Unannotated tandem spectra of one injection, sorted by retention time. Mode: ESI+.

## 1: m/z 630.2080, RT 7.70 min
#Product m/z	RelativeIntensity %
102.0663	70
117.0902	12
124.0798	60
133.0853	100
144.0764	23
146.0933	33
155.0986	18
166.0898	13
168.1066	13
177.1122	42

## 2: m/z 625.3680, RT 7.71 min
#Product m/z	RelativeIntensity %
102.0663	61
117.0903	12
124.0798	63
133.0853	100
144.0764	19
146.0931	29
155.0987	20
166.0900	17
168.1067	13
177.1122	38

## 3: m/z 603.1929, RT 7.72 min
#Product m/z	RelativeIntensity %
102.0664	43
124.0798	59
133.0853	100
146.0932	43
155.0986	28
166.0899	17
168.1067	20
177.1121	64
199.1250	21
221.1380	27

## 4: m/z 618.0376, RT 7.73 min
#Product m/z	RelativeIntensity %
102.0664	44
124.0800	56
133.0854	100
146.0930	43
155.0984	25
168.1067	20
177.1123	66
199.1247	19
221.1383	28
265.1643	14

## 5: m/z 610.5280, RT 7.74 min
#Product m/z	RelativeIntensity %
102.0662	50
124.0800	53
133.0852	100
146.0931	42
155.0983	28
166.0897	17
168.1071	22
177.1123	57
199.1252	18
221.1385	29

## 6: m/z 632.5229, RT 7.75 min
#Product m/z	RelativeIntensity %
102.0664	43
124.0800	52
133.0852	100
146.0932	39
155.0981	28
166.0898	14
168.1069	21
177.1122	59
199.1254	16
221.1383	30

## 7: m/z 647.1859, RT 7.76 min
#Product m/z	RelativeIntensity %
102.0661	60
117.0906	11
124.0798	66
133.0853	100
144.0764	15
146.0929	27
155.0985	12
166.0897	17
177.1124	37
221.1381	11

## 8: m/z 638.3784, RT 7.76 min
#Product m/z	RelativeIntensity %
102.0664	68
117.0903	8
124.0800	58
133.0853	100
144.0761	18
146.0929	32
155.0987	15
166.0900	15
168.1067	11
177.1128	34

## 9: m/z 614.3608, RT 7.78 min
#Product m/z	RelativeIntensity %
102.0666	90
124.0799	73
133.0854	100
144.0762	16
146.0929	40
155.0987	19
166.0896	16
168.1064	13
177.1125	33
188.1030	10

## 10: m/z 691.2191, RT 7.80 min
#Product m/z	RelativeIntensity %
102.0662	35
117.0901	20
124.0801	45
133.0852	100
146.0934	37
155.0986	23
168.1071	23
177.1124	54
221.1382	31
265.1649	18

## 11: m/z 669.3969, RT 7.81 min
#Product m/z	RelativeIntensity %
102.0662	60
124.0798	63
131.0696	9
133.0851	100
144.0764	21
146.0931	36
155.0983	12
166.0901	19
168.1065	9
177.1120	34

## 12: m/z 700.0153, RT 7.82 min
#Product m/z	RelativeIntensity %
102.0663	58
117.0903	13
124.0796	44
133.0852	100
144.0762	23
146.0936	24
155.0989	15
166.0898	19
177.1126	35
188.1032	10

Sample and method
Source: Photorhabdus or Xenorhabdus
Acquired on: impact
Preparation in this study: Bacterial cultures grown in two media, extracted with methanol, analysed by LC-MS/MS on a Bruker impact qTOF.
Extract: methanol
Material: bacterial culture extract
Method: Bruker impact qTOF LC-MS/MS
Data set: PhotoXeno Thai screen
Keywords: Thailand, Bacteria, Xenorhabdus, Photorhabdus
Accession: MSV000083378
